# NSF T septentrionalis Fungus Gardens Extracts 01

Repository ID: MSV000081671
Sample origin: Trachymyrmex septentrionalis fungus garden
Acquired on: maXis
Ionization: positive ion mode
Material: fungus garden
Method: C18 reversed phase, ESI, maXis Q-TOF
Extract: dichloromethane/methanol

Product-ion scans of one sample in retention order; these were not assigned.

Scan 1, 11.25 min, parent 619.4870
strong (>30%): 617.473 619.492
medium (5-30%): 301.218 319.203 360.332 507.353 507.394 508.350 561.484 562.414 573.376 581.443 582.460 583.458

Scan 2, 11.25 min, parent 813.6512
strong (>30%): 190.168 205.124 422.178 475.371 492.357 531.411 532.405 533.343 533.417 577.507 601.516 639.491 810.602 811.609

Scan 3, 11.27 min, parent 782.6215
strong (>30%): 238.076 256.083 279.237 313.268 350.198 467.379 468.384 480.328 481.337 482.332 483.356 491.372 498.335 507.372

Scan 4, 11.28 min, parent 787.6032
strong (>30%): 785.589 787.607
medium (5-30%): 197.129 264.244 279.229 319.226 489.354 509.391 529.356 531.377 615.499 617.513 634.378 727.509

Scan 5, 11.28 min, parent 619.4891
strong (>30%): 619.486
medium (5-30%): 199.026 255.080 281.101 283.191 325.220 336.162 505.343 507.368 508.356 557.449 559.470 616.484 617.481

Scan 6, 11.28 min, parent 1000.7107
strong (>30%): 1000.719
medium (5-30%): 239.096 269.146 281.103 361.022 367.099 395.153 519.374 525.348 782.594 945.744 996.714 997.729 998.680

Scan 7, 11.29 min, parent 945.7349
strong (>30%): 945.733
medium (5-30%): 353.155 377.263 449.289 461.360 477.350 549.379 597.488 615.490 742.609 757.588 773.576 815.594 879.743

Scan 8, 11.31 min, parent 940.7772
strong (>30%): 253.070 313.277 491.367 575.511 576.501 591.504 599.502 815.602 855.735
medium (5-30%): 181.050 600.506 613.483 615.495 742.603

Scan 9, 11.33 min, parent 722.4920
strong (>30%): 495.265 551.327 607.392 685.432
medium (5-30%): 439.201 496.268 552.330 553.330 608.394 663.452 664.458
weak (<5%): 609.390

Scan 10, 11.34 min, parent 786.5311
strong (>30%): 495.265 551.328 552.334 607.390 608.390 663.446
medium (5-30%): 439.200 496.266 497.266 553.338 609.398 664.457 665.454
weak (<5%): 616.498

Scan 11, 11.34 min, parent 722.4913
strong (>30%): 495.265 551.328 552.331 607.390 685.436
medium (5-30%): 439.202 496.269 553.333 608.392 663.452 664.455
weak (<5%): 497.271 609.399 686.440

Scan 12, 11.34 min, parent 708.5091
strong (>30%): 495.260 551.329 552.333 607.389 663.448
medium (5-30%): 439.204 496.266 497.268 553.318 608.391 609.398 647.410 664.465 665.461

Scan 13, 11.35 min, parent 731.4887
strong (>30%): 686.436 687.439
medium (5-30%): 495.266 551.321 607.390 647.419 648.424 663.443 666.319 688.443 692.416 720.370 721.371 722.381

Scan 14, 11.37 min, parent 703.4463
strong (>30%): 685.430 686.436
medium (5-30%): 304.164 311.299 327.087 350.154 355.077 357.065 401.302 462.271 495.272 551.313 607.387 701.412

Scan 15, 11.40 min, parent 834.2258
strong (>30%): 299.060 355.069 357.067
medium (5-30%): 223.066 225.041 281.050 285.014 301.055 356.071 359.023 373.082 415.029 429.086 830.611

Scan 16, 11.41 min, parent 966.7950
strong (>30%): 493.385 599.501 601.520 602.522 837.588 881.761 882.762
medium (5-30%): 463.269 491.373 575.389 600.504 615.501 617.517 819.576

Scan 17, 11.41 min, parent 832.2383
strong (>30%): 239.093 299.061 355.070 356.069
medium (5-30%): 225.043 281.049 285.010 300.062 341.018 357.069 359.029 373.081 415.037 429.088

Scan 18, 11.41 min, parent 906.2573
strong (>30%): 239.093 299.059 355.068 357.065 359.025 429.090 431.090
medium (5-30%): 225.047 281.054 300.064 356.074 903.561 903.600 904.608

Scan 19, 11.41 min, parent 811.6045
strong (>30%): 811.602
medium (5-30%): 219.062 279.225 319.215 321.133 395.228 407.365 439.358 515.368 529.341 530.349 639.494 793.619 809.572

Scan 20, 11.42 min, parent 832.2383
strong (>30%): 299.058 355.068 356.071 415.038
medium (5-30%): 225.039 239.095 281.053 285.012 300.062 357.070 359.030 373.081 416.036 429.084

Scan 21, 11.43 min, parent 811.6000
strong (>30%): 811.604
medium (5-30%): 312.074 369.259 451.278 507.375 515.367 526.396 529.347 636.545 639.499 641.495 679.471 732.434
weak (<5%): 465.278

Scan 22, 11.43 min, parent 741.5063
strong (>30%): 741.507
medium (5-30%): 493.405 496.823 615.384 672.015 686.459 739.828
weak (<5%): 271.249 375.253 385.255 437.304 493.326 575.491 607.379

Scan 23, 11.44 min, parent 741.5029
strong (>30%): 741.505
medium (5-30%): 375.335
weak (<5%): 260.245 263.132 290.221 301.203 309.135 467.364 481.361 489.345 615.395 667.431 683.590 720.515

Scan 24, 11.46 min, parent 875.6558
strong (>30%): 771.607 875.655
medium (5-30%): 217.102 322.218 338.157 488.383 491.262 594.290 772.621 773.610 873.642
weak (<5%): 283.261 549.024 873.062

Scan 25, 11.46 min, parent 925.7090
strong (>30%): 922.009 923.003
medium (5-30%): 569.211 570.214 645.234 647.242 795.579 797.589 798.586 799.605 923.685 924.018 925.708
weak (<5%): 799.548

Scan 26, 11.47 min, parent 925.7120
strong (>30%): 922.006 923.013
medium (5-30%): 359.041 569.214 645.233 795.572 797.592 799.548 925.711
weak (<5%): 570.228 677.967 790.009 923.523 924.013

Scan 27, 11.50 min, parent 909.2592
strong (>30%): 355.070 359.028 429.091
medium (5-30%): 225.047 239.092 299.060 344.144 356.070 357.069 360.027 408.168 431.091 905.584 905.635

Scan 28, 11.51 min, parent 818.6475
strong (>30%): 818.648
medium (5-30%): 221.113 233.223 279.250 296.077 309.155 322.142 392.274 660.519 662.532 706.519 707.546 814.566 816.073

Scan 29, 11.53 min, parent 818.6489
strong (>30%): 818.647
medium (5-30%): 504.400 548.380 550.399 577.394 662.552 663.529 706.464 706.527 707.524 815.073
weak (<5%): 660.523 815.695 816.030

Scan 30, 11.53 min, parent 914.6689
strong (>30%): 912.652 914.662
medium (5-30%): 232.127 304.074 311.112 351.106 353.122 408.155 430.092 448.193 631.491 700.971 728.066 746.533

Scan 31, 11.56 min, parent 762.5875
strong (>30%): 607.469 650.460 762.587
medium (5-30%): 172.116 239.093 300.056 409.201 423.352 511.351 538.325 606.458 632.487 651.460 758.588

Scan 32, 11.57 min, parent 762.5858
strong (>30%): 762.588
medium (5-30%): 195.121 281.192 341.307 494.354 495.350 604.459 606.464 607.474 640.558 650.456 651.460 759.677 760.606

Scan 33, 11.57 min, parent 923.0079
strong (>30%): 578.288 799.547 919.645 920.560 920.641 923.017
medium (5-30%): 359.028 361.047 430.095 579.299 800.541 859.640 901.535 919.547

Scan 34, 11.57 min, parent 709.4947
strong (>30%): 641.512
medium (5-30%): 241.223 268.187 327.228 426.316 493.394 607.391 638.806 642.503 643.509 664.453 704.701 706.533 707.464

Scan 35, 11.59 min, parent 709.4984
strong (>30%): 641.509
medium (5-30%): 297.135 406.289 409.143 414.378 426.328 448.992 641.240 642.512 643.519 660.745 676.669 706.601 707.628

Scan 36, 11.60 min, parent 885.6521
strong (>30%): 591.259 885.652
medium (5-30%): 253.064 323.104 451.354 476.411 545.487 549.246 592.264 593.285 601.511 608.262 609.264 820.586

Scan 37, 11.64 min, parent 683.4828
strong (>30%): 615.495 616.504
medium (5-30%): 218.130 244.206 249.145 282.273 383.236 383.346 483.387 495.249 503.327 551.331 608.393 666.626

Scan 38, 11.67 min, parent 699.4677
strong (>30%): 641.499
medium (5-30%): 217.106 277.190 294.251 355.075 409.335 470.342 473.263 642.507 679.591 687.559 695.389 697.359 697.661

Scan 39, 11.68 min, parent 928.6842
strong (>30%): 926.678 928.681
medium (5-30%): 236.098 301.059 356.091 380.171 543.255 617.511 632.381 784.605 795.589 814.589 908.647 925.713

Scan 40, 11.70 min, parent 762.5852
strong (>30%): 650.462 762.590
medium (5-30%): 262.143 352.138 538.334 605.457 606.467 651.473
weak (<5%): 316.208 495.352 506.393 507.373 604.442 760.575

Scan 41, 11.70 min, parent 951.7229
strong (>30%): 821.589 822.604 823.597 830.596 947.709 949.697 951.737
medium (5-30%): 519.289 629.498 632.435 807.604 817.606 824.618 861.616

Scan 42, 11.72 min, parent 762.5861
strong (>30%): 762.586
medium (5-30%): 306.131 418.250 494.349 538.327 650.460 651.463 760.591
weak (<5%): 210.110 260.128 448.357 538.368 606.476 759.577

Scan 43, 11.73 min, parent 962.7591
strong (>30%): 337.275 493.400 531.398 597.480 599.509 600.514 601.514 616.493 695.470 707.487 725.496 879.634 881.753 960.721

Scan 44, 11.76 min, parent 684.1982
strong (>30%): 225.042 239.095 285.008 341.018 355.067 359.028 360.028 429.090
medium (5-30%): 299.060 342.015 356.072 361.022 400.990 431.088

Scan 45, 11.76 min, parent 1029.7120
strong (>30%): 841.615 842.612 971.748 972.745 973.754
medium (5-30%): 229.077 460.224 545.875 652.432 696.479 712.473 967.701 968.718 1027.733

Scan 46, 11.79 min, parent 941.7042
strong (>30%): 699.487 835.631 937.755 938.754 939.759 941.708
medium (5-30%): 700.483 809.586 815.595 853.642 854.626 923.680 937.105 939.707

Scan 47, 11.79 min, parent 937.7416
strong (>30%): 935.714 937.737
medium (5-30%): 245.225 588.464 627.462 639.487 656.492 754.540 809.580 813.591 853.610 933.667 933.721 934.707

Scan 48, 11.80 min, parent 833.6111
strong (>30%): 833.605
medium (5-30%): 239.095 267.086 285.097 721.488 773.587 774.615 831.603
weak (<5%): 265.068 286.106 416.234 554.354 719.475 775.590

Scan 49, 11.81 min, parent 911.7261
strong (>30%): 909.712 911.729
medium (5-30%): 225.057 293.097 311.112 348.156 373.168 401.152 503.381 524.354 575.425 587.281 598.489 613.472

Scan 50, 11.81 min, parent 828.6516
strong (>30%): 267.087 283.081 285.095
medium (5-30%): 211.098 221.077 239.089 240.097 268.093 286.102 303.108 333.220 502.320 515.358 826.604

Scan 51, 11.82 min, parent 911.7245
strong (>30%): 909.699 911.726
medium (5-30%): 175.146 225.193 311.112 351.253 522.246 560.519 571.477 613.526 615.460 908.533 908.689 909.549

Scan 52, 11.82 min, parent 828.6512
strong (>30%): 267.085 285.097
medium (5-30%): 195.135 239.087 249.076 265.080 287.103 333.208 615.499 695.539 705.493 825.664 826.615 826.820

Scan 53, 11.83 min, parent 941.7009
strong (>30%): 765.524 835.610 836.600 853.614 854.617 923.686 937.740 938.749 941.705
medium (5-30%): 461.358 629.480 701.494 702.501 801.593

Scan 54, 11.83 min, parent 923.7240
strong (>30%): 362.161 922.010
medium (5-30%): 290.175 316.150 360.144 363.165 379.153 380.167 683.267 684.283
weak (<5%): 378.149 381.173 855.746 921.672

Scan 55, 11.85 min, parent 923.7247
strong (>30%): 922.009
medium (5-30%): 360.140 362.160 363.162 380.170 683.284 684.284 907.540
weak (<5%): 213.155 597.251 657.245 908.516 920.604 920.671

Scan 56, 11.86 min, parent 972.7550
strong (>30%): 726.497 727.513 823.598 841.615 842.621 880.638 881.638 968.723
medium (5-30%): 792.534 840.619 863.627 969.726 970.732 972.757

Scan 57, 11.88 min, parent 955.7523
strong (>30%): 823.613 951.727 952.724 953.741 955.744
medium (5-30%): 363.155 380.184 487.362 545.480 639.507 642.519 812.658 825.603 937.734

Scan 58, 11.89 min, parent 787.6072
strong (>30%): 784.609 785.601 787.605
medium (5-30%): 279.153 361.235 451.335 501.472 531.369 603.392 719.573 720.620 783.606 784.204 785.514

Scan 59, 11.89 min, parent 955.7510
strong (>30%): 952.734 953.735 955.752
medium (5-30%): 502.318 657.497 700.511 767.587 807.605 823.594 824.609 829.650 896.689 937.765 951.724

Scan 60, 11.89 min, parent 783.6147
strong (>30%): 783.608
medium (5-30%): 241.156 245.219 343.010 393.304 452.274 467.374 501.376 527.364 576.509 593.519 717.946 768.565 781.601

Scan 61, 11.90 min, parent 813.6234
strong (>30%): 813.620
medium (5-30%): 641.506 769.591 811.601 811.629
weak (<5%): 515.375 516.372 531.352 577.516 601.567 686.453 706.526 745.656 750.652

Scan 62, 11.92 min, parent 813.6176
strong (>30%): 813.619
medium (5-30%): 203.107 321.241 531.360 745.597 811.596
weak (<5%): 205.203 262.142 265.260 285.098 468.271 515.369 642.503 810.632

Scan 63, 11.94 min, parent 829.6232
strong (>30%): 249.076 267.086 285.095 629.474
medium (5-30%): 221.079 265.073 474.292 511.398 619.375 630.478 639.484 699.516 811.625 827.577

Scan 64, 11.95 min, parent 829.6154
strong (>30%): 249.070 267.085 285.097 397.224 501.358 629.480 826.615 827.622
medium (5-30%): 265.070 353.228 433.226 559.388 613.404 699.496

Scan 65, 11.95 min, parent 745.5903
strong (>30%): 743.513 745.590
medium (5-30%): 209.086 318.169 339.186 357.126 391.286 413.303 467.385 491.312 537.376 551.508 573.481 742.506

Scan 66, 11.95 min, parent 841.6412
strong (>30%): 783.610 841.643
medium (5-30%): 181.051 289.234 336.140 349.196 477.316 527.371 728.564 771.607 781.584 784.599 837.610 839.610

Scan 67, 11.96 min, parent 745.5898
strong (>30%): 745.589
medium (5-30%): 187.149 231.147 317.211 335.187 363.296 464.306 487.034 489.348 633.418 657.475 715.514 743.525 743.832

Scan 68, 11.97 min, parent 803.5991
strong (>30%): 291.159 295.120 389.224 419.316 489.360 503.372 525.354 575.438 603.459 745.591 757.629 801.610 803.606
medium (5-30%): 759.601

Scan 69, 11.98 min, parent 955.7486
strong (>30%): 783.606 953.737 955.748
medium (5-30%): 575.391 714.524 787.604 801.594 823.607 824.609 827.611 829.618 937.747 951.728 952.725

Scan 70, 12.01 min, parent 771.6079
strong (>30%): 771.609
medium (5-30%): 515.371 708.618
weak (<5%): 192.176 195.111 196.098 420.342 489.349 493.397 494.383 578.512 599.493 600.510 710.613

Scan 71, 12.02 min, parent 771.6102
strong (>30%): 771.609
medium (5-30%): 195.099
weak (<5%): 194.999 367.221 468.374 489.360 490.375 494.386 515.366 516.371 577.516 599.528 601.496 601.529

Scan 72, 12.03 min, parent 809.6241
strong (>30%): 809.624
medium (5-30%): 493.386 527.369 531.360 623.500 625.540 747.569 806.613 807.612
weak (<5%): 207.095 274.246 436.322 525.360 529.382

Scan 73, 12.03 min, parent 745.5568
strong (>30%): 745.556
medium (5-30%): 633.435
weak (<5%): 181.951 239.056 241.071 242.070 335.216 413.290 451.357 521.310 634.435 635.440 688.991 743.594

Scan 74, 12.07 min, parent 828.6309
strong (>30%): 828.629
medium (5-30%): 391.279 392.291 480.332 575.432 576.428 771.613 772.614
weak (<5%): 227.123 278.137 351.179 410.262 599.387 825.588

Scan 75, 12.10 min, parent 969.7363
strong (>30%): 839.595 969.733
medium (5-30%): 487.374 527.375 687.491 709.511 821.583 837.574 840.605 841.611 879.628 881.643 966.735 967.730

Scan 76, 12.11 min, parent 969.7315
strong (>30%): 839.607 840.604 967.717 969.730
medium (5-30%): 527.363 563.501 809.619 821.594 823.618 841.609 842.615 881.640 881.663 967.773

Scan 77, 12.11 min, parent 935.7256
strong (>30%): 932.667 933.727 935.727
medium (5-30%): 495.361 521.354 564.510 580.050 653.475 655.286 725.517 866.529 913.740 932.739 933.660

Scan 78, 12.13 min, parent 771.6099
strong (>30%): 195.005 771.606
medium (5-30%): 176.065 226.950 294.931 455.170 489.368 563.502 597.484 599.498 640.263 669.499 705.514 727.486

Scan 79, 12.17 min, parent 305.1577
strong (>30%): 305.154
medium (5-30%): 217.183 217.876 232.095 246.106 264.145 278.179 303.134 303.199 303.316

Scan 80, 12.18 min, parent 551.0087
strong (>30%): 232.997 247.977 310.955 368.446 385.462 423.461 424.988 431.508 442.474 452.943 472.474 527.891 537.018 545.961

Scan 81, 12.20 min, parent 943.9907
strong (>30%): 943.992
medium (5-30%): 225.933 341.919 378.788 617.531 668.620 704.909 707.461 806.031 817.959 832.961 843.350 896.223 904.003

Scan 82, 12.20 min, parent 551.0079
strong (>30%): 168.938 282.000 319.979 328.971 375.997 431.501 441.469 441.971 446.004 453.944 453.970 497.963 498.979 527.988

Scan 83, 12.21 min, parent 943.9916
strong (>30%): 944.003
medium (5-30%): 263.174 367.219 381.908 558.628 571.536 609.797 676.741 682.769 684.655 684.705 723.778 768.913 910.849

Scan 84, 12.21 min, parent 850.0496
strong (>30%): 808.002 809.013
medium (5-30%): 326.909 328.914 328.940 331.067 480.735 523.463 536.082 606.562 625.556 705.512 728.704 811.011

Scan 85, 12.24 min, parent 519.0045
strong (>30%): 229.030 320.252 321.977 331.211 356.764 368.965 372.802 395.480 396.487 397.042 424.468 428.745 442.483 451.496

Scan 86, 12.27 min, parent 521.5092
strong (>30%): 368.967 395.484 424.475 442.486 480.486
medium (5-30%): 294.912 329.970 377.979 386.976 409.758 424.863 424.992 442.984 452.761

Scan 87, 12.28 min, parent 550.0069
strong (>30%): 214.918 286.868 358.442 406.971 423.954 437.718 438.230 448.018 453.949 459.482 471.983 476.665 480.476 501.128

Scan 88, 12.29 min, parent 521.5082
strong (>30%): 378.247 404.495 424.475 433.481 433.977 442.482 451.495 498.496 508.003
medium (5-30%): 188.926 290.923 441.001 448.824 452.244

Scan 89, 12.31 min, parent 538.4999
strong (>30%): 181.021 232.926 246.817 326.008 377.769 381.302 395.474 412.321 424.462 432.442 439.964 444.284 457.718 480.479

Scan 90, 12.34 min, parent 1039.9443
strong (>30%): 977.940 995.956 1021.954 1039.945
medium (5-30%): 243.876 789.990 813.843 898.983 912.525 973.567 996.973 1000.759 1005.980 1022.933

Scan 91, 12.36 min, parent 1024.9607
strong (>30%): 983.937 1001.943 1003.944
medium (5-30%): 214.919 250.937 922.017 984.051 985.934 1002.960 1005.964 1011.913 1013.920 1022.953 1024.963
